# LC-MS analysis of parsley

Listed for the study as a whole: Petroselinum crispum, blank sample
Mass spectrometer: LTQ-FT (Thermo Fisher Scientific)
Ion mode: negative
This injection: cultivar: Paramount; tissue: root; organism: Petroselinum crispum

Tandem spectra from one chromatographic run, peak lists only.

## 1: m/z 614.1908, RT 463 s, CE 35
590.7274:100 523.7443:44 551.6231:37 417.8044:37 570.9828:29 218.0210:27 468.3654:23 540.8644:22 595.5779:18 524.8309:15

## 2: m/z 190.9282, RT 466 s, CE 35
146.9705:100 111.0179:1 173.0437:1

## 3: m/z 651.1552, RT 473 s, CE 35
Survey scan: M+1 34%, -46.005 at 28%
607.1600:100 604.6492:20 505.7151:18 624.1710:17 504.8710:17 567.7154:11 534.3962:10 592.5717:9 577.6542:6 625.6273:6

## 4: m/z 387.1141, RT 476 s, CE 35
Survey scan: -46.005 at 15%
341.0763:100 368.9844:3 343.9221:3 298.0115:2 297.0862:1

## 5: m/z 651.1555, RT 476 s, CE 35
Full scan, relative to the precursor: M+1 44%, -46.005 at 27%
604.8770:100 637.5499:81 576.6285:64 642.5804:53 587.6999:46 503.0331:40 561.2025:29 562.5798:29 607.1905:23 519.2167:21

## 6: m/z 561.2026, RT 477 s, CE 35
543.3080:100 514.8591:87 546.3367:34 515.9280:33 415.1938:28 532.5447:20 470.7026:18 539.8380:11 540.8638:10 504.5734:9

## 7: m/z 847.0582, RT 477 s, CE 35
828.6219:100 780.5523:77 520.3576:42 802.2469:37 756.7759:36

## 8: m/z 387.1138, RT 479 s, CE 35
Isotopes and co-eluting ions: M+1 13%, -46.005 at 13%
341.1614:100 368.8207:4 343.8785:1 358.7703:1

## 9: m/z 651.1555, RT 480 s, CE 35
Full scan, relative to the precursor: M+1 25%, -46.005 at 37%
558.5800:100 588.5262:90 623.7280:86 533.4595:63 575.9427:57 607.2886:56 632.7881:43 562.6616:26

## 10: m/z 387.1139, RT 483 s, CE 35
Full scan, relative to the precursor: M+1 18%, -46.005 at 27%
341.1036:100 368.9486:2 242.0070:2 343.9359:1 342.8622:1

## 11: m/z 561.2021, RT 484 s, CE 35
514.8524:100 470.8832:71 543.6954:31 472.7828:31 500.1174:27 497.7214:22 486.7053:22 414.9756:21 498.9830:18 504.1940:16

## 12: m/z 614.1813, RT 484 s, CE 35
576.7693:100 561.2684:78 524.7912:74 272.0776:44 182.1460:39 567.9726:39 452.1868:38 292.1966:29 546.2123:26 577.9384:24

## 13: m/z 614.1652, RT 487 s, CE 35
584.4048:100 478.7148:88 591.2339:74 569.7264:71 283.2222:37 567.8841:22 524.9522:20 525.7466:19 596.1578:15 271.8999:15

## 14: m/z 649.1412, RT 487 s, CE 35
605.1674:100 625.7275:56 525.9765:34 626.3747:22 602.1713:21 596.3536:21 618.6251:19 560.7459:18 603.7294:14 561.7755:11

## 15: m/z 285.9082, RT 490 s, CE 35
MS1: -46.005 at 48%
239.9294:100 258.0409:2 241.9453:2 158.0750:2 267.7968:2 191.0355:2 264.2425:2 223.1950:1

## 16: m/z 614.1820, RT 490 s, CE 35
523.9500:100 525.6110:67 521.8726:43 585.6933:42 467.7098:41 509.7716:39 604.9714:36 524.8201:33 470.0364:31 570.5813:24

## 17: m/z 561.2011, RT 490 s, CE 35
516.0023:100 515.0320:62 537.2388:61 477.0546:56 471.0360:46 492.7354:40 517.2219:35 500.0865:34 538.5034:29 490.6524:21

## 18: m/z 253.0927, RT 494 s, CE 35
207.0704:100 208.7733:4 179.0966:3 235.0859:3 224.8514:2 162.9253:2 118.8872:1

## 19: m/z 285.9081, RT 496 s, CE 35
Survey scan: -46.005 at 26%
239.9034:100 241.8507:8 258.0212:5 268.0473:3 238.0971:1

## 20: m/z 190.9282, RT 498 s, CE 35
146.9258:100

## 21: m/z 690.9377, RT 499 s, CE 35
644.8309:100 667.9240:67 672.8344:63 605.1667:46 614.1298:33 673.7631:24 646.4377:20 238.9320:13 628.8536:12 557.3598:12

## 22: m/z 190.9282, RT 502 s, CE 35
146.8247:100

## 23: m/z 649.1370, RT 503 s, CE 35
605.3760:100 564.1823:16 283.1411:15 561.1104:14 632.2939:8 576.9188:6 577.8932:6 400.9932:1

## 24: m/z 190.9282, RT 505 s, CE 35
146.9117:100 173.0584:1

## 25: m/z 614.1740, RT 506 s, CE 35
262.9862:100 567.9149:94 546.7610:86 584.0917:60 200.1782:45 525.6304:42 523.1248:42 467.6921:38 565.2739:33 524.2077:26

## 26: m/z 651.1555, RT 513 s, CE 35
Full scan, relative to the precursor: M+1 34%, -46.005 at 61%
505.0247:100 606.8786:86 641.4974:78 605.8127:69 633.8072:60 623.2762:54 588.5513:46 577.3389:43 415.1580:28 558.8948:20

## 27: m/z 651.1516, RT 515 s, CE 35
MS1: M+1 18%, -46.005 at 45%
628.1223:100 606.3102:78 630.7336:60 311.3176:58 632.8671:45 605.5610:38 578.5541:38 342.9798:32 542.8099:19 558.9273:18

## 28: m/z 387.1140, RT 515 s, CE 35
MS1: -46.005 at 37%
341.0956:100 368.9797:6 343.0753:2 298.0356:2 325.9504:2 287.2863:1 271.0281:1 297.1254:1 352.2184:1

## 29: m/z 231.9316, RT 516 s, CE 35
187.9179:100 159.8158:4 143.9350:4 213.8970:2 204.1524:2

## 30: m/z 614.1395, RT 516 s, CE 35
591.8132:100 469.6655:30 301.2246:27 576.0260:18 596.5435:14 452.1844:14 341.3506:13 569.1436:8 468.0546:7

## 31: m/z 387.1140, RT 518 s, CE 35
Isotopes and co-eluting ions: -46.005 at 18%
341.0895:100 368.9784:8 342.9620:5 296.6881:3 339.1083:1

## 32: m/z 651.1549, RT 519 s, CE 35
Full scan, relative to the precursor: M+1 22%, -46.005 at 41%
632.9069:100 604.6608:44 622.5206:31 591.6605:29 587.8179:20 607.7128:15 294.8715:13 606.9774:11 643.8262:8

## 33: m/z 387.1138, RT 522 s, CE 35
340.9830:100 368.9015:7 350.8743:4 342.9669:2 325.8765:2

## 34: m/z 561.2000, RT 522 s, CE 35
514.7786:100 283.0431:42 498.8972:39 470.7984:30 425.5101:26 537.8276:26 472.9935:22 551.9124:19 516.9875:16 426.7770:13

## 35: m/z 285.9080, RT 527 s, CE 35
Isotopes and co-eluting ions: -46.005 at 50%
239.9954:100 241.8709:6 268.1729:3 173.9838:2 257.8163:1 167.0958:1 197.9719:1

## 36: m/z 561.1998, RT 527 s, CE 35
514.8715:100 414.9367:93 518.0091:20 431.2635:13 542.7415:12 472.8604:11 543.8521:10 470.8917:6

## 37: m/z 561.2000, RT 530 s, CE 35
498.4792:100 489.0904:43 428.2385:28 537.9083:26 415.0873:26 542.8065:23 497.3494:21 514.9221:20 546.9487:10 473.0683:10

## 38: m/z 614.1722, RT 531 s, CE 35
290.3297:100 523.7828:74 546.0610:69 571.3254:58 556.4736:52 570.4776:46 285.2715:28 591.2784:26 567.8150:21 568.6832:21

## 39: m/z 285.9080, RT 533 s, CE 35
239.9940:100 241.9677:7 270.9557:1

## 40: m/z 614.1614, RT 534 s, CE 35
596.1551:100 523.7652:76 590.9927:53 521.9234:48 605.6146:45 450.8475:37 539.8450:37 394.1087:32 592.7254:26 567.1882:20

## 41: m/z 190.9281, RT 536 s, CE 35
146.8537:100 111.0960:1 173.1023:1

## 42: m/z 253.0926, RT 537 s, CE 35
206.9642:100 208.9343:5 233.0402:5 161.0905:4 157.0870:2 162.9743:2 196.0781:1 88.9039:1

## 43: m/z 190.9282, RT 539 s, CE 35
146.8895:100 173.0549:2

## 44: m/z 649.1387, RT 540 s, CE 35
561.7278:100 559.1414:77 617.1843:76 308.2408:67 605.6369:55 574.7978:53 603.0834:52 630.8090:47 577.7840:45 604.8592:39

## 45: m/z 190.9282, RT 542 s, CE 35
146.8351:100

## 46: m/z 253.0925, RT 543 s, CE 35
207.0279:100 209.1948:13 181.9917:5 225.2187:3 234.9817:2 226.0411:2 152.9241:2 125.1575:2 179.1639:1 194.1408:1

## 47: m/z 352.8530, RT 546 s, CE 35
262.8995:100 308.9470:23 264.8975:19 307.0111:8 308.2785:8 291.0931:3 280.6987:1 327.7949:1 220.9852:1 266.8652:1

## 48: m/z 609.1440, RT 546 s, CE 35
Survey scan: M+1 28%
546.9081:100 578.8160:79 573.2585:62 519.8998:62 520.8587:46 562.8455:39 525.3850:31 523.4765:28 601.2864:27 394.7455:25

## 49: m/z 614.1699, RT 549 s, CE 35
523.8201:100 552.7457:58 595.9341:54 468.2159:48 525.1873:27 480.7325:27 539.7971:23 590.8625:19 522.1496:13 598.8518:13

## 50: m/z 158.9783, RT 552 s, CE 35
114.9203:100 130.9891:6

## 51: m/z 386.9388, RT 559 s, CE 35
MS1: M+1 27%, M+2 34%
272.9681:100

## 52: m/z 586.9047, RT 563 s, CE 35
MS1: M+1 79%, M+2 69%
542.7983:100 474.9907:13 429.0767:7 273.0684:3 560.5103:2 561.1617:2 472.9691:2

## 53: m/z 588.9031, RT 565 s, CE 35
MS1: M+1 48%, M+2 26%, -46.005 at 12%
542.9212:100 541.9785:10 475.0170:10 429.1101:5 544.9050:2 560.3768:2 273.0737:2

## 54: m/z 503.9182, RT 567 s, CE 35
388.9417:100 389.9957:39 388.0756:35 274.9671:33 272.9718:30 386.9868:25 274.0146:19 276.0191:6 458.9922:3 158.8941:3

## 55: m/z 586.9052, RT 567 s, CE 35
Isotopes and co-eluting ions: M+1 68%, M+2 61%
541.9799:100 541.2510:15 473.1660:5 543.9068:5 473.9836:4 428.1485:3 561.5413:2 504.1393:2 556.0726:1 545.0903:1

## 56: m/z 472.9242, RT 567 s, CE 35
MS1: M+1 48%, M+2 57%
427.0010:100

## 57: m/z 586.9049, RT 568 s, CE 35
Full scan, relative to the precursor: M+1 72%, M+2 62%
540.8878:100 471.1870:5 426.9735:4 515.4567:3 273.1130:2 543.0280:1 513.2977:1

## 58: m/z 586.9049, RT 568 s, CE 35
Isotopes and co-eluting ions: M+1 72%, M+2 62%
541.9517:100 473.8207:13 541.1457:10 529.9638:3 516.1182:2 427.2321:2 428.0818:2 429.0527:2 555.6607:2 456.0082:1

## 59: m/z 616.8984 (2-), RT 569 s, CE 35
502.8582:100 501.8903:48 500.8725:32 386.9661:13 389.0273:11 387.9763:9 272.9906:5 275.0122:5 274.0114:3

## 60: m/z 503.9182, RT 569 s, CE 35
388.9614:100 389.9585:44 388.0810:33 274.9935:31 273.0238:27 386.9544:24 273.9903:21 276.0434:6 159.0085:3 459.0002:2

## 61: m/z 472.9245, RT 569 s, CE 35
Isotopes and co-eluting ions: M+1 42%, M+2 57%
426.9787:100

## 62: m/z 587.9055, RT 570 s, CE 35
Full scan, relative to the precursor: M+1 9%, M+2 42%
541.8821:100 541.1818:36 474.0376:10 472.8686:5 561.2546:5 427.1414:4 543.7980:3 513.9907:3 428.1557:3 529.8470:2

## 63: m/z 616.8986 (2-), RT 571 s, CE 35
502.9993:100 501.9000:64 500.8901:35 389.0126:12 386.8848:11 387.9762:10 272.9985:7 275.0439:4 274.0722:3

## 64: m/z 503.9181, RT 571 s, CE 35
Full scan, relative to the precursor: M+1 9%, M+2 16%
388.9608:100 390.0053:37 275.0042:31 388.0141:27 272.9784:24 386.9351:22 273.9763:16 276.0497:7 158.9148:3 458.9275:2

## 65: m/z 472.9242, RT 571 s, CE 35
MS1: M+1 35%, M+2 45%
426.9957:100

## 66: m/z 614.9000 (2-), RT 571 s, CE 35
500.8846:100 386.9615:19 272.8990:8

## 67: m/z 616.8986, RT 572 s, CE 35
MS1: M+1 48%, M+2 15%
502.9965:100 501.9064:67 500.9114:35 386.9433:12 387.9174:11 388.9751:9 272.9512:8 274.1090:3 275.0161:2

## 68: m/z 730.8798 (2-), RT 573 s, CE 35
616.8276:100 502.8901:56 500.8935:30 615.8444:28 501.9055:23 614.8099:20 386.9120:10 272.9247:8 388.9855:6 656.9396:4

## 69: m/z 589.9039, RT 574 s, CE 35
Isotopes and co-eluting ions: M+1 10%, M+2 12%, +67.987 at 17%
543.9605:100 543.0716:27 476.0638:13 272.8433:3 429.9515:3 548.1661:3 561.6625:3 429.0729:2 428.1807:2 475.0074:1

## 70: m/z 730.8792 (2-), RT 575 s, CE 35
616.8611:100 615.9747:53 502.9567:52 500.9483:35 501.9036:30 614.8594:24 386.9619:11 272.9062:9 389.0142:9 387.9624:6

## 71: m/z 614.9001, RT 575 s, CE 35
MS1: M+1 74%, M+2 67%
500.8656:100 386.9045:18 273.0054:6

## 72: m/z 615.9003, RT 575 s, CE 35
501.9860:100 500.8875:88 386.9510:17 387.9800:13 273.0175:9 273.9786:3 386.3212:1

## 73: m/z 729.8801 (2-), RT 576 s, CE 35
614.7715:100 615.8444:89 500.8531:80 501.9124:44 386.9459:15 655.9718:12 272.9258:11 387.9576:6 656.9227:4 683.8952:2

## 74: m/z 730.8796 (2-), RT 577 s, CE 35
616.8470:100 502.8975:54 616.0027:42 500.9025:36 501.8817:28 614.9302:27 272.9395:11 386.9052:10 1187.7279:10 388.9827:9

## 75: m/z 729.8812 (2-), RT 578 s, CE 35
615.8987:100 500.9354:55 614.7783:53 501.9994:47 655.9539:23 386.9315:13 272.9177:10 388.0569:7 627.9473:7 673.9157:6

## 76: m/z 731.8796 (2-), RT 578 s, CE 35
617.9439:100 617.0032:47 503.9018:44 502.8468:33 501.9602:30 615.8688:27 273.0574:9 500.8912:9 386.9246:7 1189.5300:6

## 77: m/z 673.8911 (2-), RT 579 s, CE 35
599.9230:100 577.9788:30 647.9206:22 618.2998:21 1093.9810:14 290.0546:13 599.2135:8 585.2406:8 325.1529:7 600.7229:6

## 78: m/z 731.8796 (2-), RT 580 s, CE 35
617.8354:100 616.8362:53 502.8937:50 503.9672:39 501.9081:29 615.9627:24 500.8155:12 272.9800:9 615.0306:8 388.9244:7

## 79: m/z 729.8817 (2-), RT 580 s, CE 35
615.8897:100 500.8993:72 501.9265:64 614.8382:62 656.0178:28 273.0800:15 386.8530:14 387.9503:13 674.3277:8 614.2053:7

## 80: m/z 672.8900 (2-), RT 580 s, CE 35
678.4321:100 598.8221:50 557.8907:48 645.3633:40 555.1407:32 275.0034:29 646.9001:28 558.6942:17 290.8013:13 617.1375:6

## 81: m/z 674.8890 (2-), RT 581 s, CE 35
647.5925:100 275.1428:76 600.8680:68 561.1204:26 247.2559:21 559.2448:12 447.1605:12

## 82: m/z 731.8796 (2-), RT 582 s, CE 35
617.9659:100 616.9748:49 503.9620:47 502.9438:38 501.9086:36 615.8382:32 500.9083:9 387.9911:9 272.8812:8 388.9702:6

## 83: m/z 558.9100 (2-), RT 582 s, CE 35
549.8261:100 505.1765:63 540.6582:60 444.3665:50 530.8729:48 485.9556:36 443.7199:35 175.0152:33 516.9390:30 514.8945:29

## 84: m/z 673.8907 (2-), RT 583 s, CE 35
603.0030:100 651.6724:91 629.7797:84 555.7974:80 601.0185:79 627.1683:58 600.0023:45 584.6501:37 628.3245:19 618.1520:17

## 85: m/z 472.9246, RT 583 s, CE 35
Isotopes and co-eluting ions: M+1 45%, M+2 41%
428.0011:100 427.0072:85

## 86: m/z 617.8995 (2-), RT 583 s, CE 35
502.8705:100 503.8837:65 501.9099:29 500.9366:22 389.0078:17 387.9714:8 386.9650:8 274.0851:4 273.0379:4 389.9510:3

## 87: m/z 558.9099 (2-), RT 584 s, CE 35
485.8856:100 759.0818:69 512.4305:46 528.8490:42 175.0967:38 541.2606:26 175.9261:24 399.0010:14 530.6022:13

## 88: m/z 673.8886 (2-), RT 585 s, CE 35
584.7792:100 599.7485:42 710.1136:28 509.0870:28 544.0671:20 583.5082:19 339.2116:18 627.4127:15 629.8532:15

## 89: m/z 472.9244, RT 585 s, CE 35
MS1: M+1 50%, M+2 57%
429.0273:100 427.9561:51 361.0131:2

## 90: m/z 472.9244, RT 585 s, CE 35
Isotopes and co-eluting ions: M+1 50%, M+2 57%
428.0165:100 427.0616:17

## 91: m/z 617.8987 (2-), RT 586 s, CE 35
502.9252:100 503.9965:41 502.0216:26 500.9881:23 388.9903:14 386.9170:8 387.9410:7 272.9379:5 274.9563:3 389.9885:3

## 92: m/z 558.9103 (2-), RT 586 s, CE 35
517.0151:100 549.9792:40 470.1624:20 423.0336:7 531.0887:7

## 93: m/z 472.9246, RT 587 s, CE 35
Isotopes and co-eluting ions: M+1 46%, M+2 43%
427.9843:100 427.1128:51

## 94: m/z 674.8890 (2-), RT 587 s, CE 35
604.1176:100 288.9885:40 600.9334:33 617.8685:32 629.0021:18

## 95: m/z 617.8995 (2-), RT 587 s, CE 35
502.8774:100 502.0422:23 500.8843:15 389.0300:12 386.9420:9 503.9186:8 272.9716:6 388.0708:5 275.0120:3 274.0867:1

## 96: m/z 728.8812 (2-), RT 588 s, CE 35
614.7359:100 501.0284:59 654.9704:33 673.0217:15 500.4131:10 386.8437:8 272.9418:6 653.8309:3 626.6435:3 608.8915:3

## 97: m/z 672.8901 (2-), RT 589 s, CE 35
598.7783:100 289.8680:46 289.1179:35 190.9524:32 690.5643:29

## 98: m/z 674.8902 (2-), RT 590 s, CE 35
665.8874:100 646.6604:85 560.0223:71 289.1886:59 573.0128:20

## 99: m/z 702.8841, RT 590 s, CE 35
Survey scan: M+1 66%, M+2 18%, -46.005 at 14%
667.6296:100 607.1562:63 589.2466:48 582.7994:32 274.9921:24 674.5810:23 611.9032:18 558.3520:18 656.6523:8 575.4767:7

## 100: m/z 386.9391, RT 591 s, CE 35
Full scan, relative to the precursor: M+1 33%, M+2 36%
272.9620:100

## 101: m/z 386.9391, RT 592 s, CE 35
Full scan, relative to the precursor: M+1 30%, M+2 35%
272.9387:100

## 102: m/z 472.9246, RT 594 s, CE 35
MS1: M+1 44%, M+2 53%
428.9967:100 428.0240:19 427.2920:2 360.9594:1

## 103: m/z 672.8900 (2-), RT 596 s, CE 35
288.9448:100 557.7534:33 291.1001:22 599.9972:19 654.6797:19 662.6157:14 597.8646:14 655.9116:13 643.9422:11 586.8077:11

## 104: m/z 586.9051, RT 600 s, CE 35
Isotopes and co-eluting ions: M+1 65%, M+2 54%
540.8524:100 542.8192:12 513.0317:10 514.0327:5 473.3660:4 491.1013:4 501.0358:2 529.2075:2 471.0380:2

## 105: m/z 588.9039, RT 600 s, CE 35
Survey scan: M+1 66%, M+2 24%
542.7715:100 475.0864:31 473.2682:12 544.7854:8 546.0799:6 562.1890:6 272.9594:4 480.7560:3 503.2513:2

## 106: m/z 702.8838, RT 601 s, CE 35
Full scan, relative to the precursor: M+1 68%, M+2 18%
637.8724:100 674.9474:83 273.1335:72 657.1298:54 288.8155:31 631.8812:29 587.3461:27 612.7872:27

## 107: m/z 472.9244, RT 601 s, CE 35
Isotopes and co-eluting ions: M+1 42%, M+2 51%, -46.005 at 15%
428.9843:100 428.1665:42 427.1254:2

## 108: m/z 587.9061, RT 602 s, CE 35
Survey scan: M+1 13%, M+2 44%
517.0222:100 443.2444:36 473.8541:35 541.8571:28 429.0401:16 540.9692:15 457.0110:11 579.2422:7

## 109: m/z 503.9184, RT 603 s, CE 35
388.9628:100 388.0999:39 390.0506:38 274.9814:36 272.9895:30 386.9603:24 274.0324:20 275.9960:8 158.9871:2 160.0323:1

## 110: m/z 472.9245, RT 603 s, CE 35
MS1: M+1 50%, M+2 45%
426.9877:100

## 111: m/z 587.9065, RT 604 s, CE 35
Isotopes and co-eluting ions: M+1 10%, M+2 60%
543.6068:100 540.4725:75 502.0142:65 501.1299:65 516.3760:64 489.1495:47 474.0947:46 426.9637:45 473.2802:41 486.1966:35

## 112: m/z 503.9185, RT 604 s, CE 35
388.9970:100 388.1970:38 275.0134:31 389.9382:31 273.0001:31 386.9886:27 274.0666:20 276.0692:5 158.9275:3 160.9605:1

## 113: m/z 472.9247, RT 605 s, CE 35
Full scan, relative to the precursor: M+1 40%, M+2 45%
426.9911:100

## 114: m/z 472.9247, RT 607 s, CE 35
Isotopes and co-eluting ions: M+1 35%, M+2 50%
426.9632:100

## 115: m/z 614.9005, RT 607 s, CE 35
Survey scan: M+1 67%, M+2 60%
500.9309:100 386.9606:15 272.9914:8

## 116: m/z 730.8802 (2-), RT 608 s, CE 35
616.8495:100 502.9616:64 615.9765:58 500.8290:33 501.8796:31 614.8248:25 386.8928:13 272.9003:10 388.9353:9 388.0839:7

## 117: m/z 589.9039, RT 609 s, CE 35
544.0378:100 562.0165:53 547.2029:24 567.9717:24 562.9606:23 543.0942:18 444.8904:13 387.9515:8 474.1275:7 175.0729:7

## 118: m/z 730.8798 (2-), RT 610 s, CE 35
616.9387:100 503.0278:48 616.0374:33 500.8844:28 502.0562:25 614.7980:19 389.0361:8 272.9803:7 386.9736:5 387.9623:4
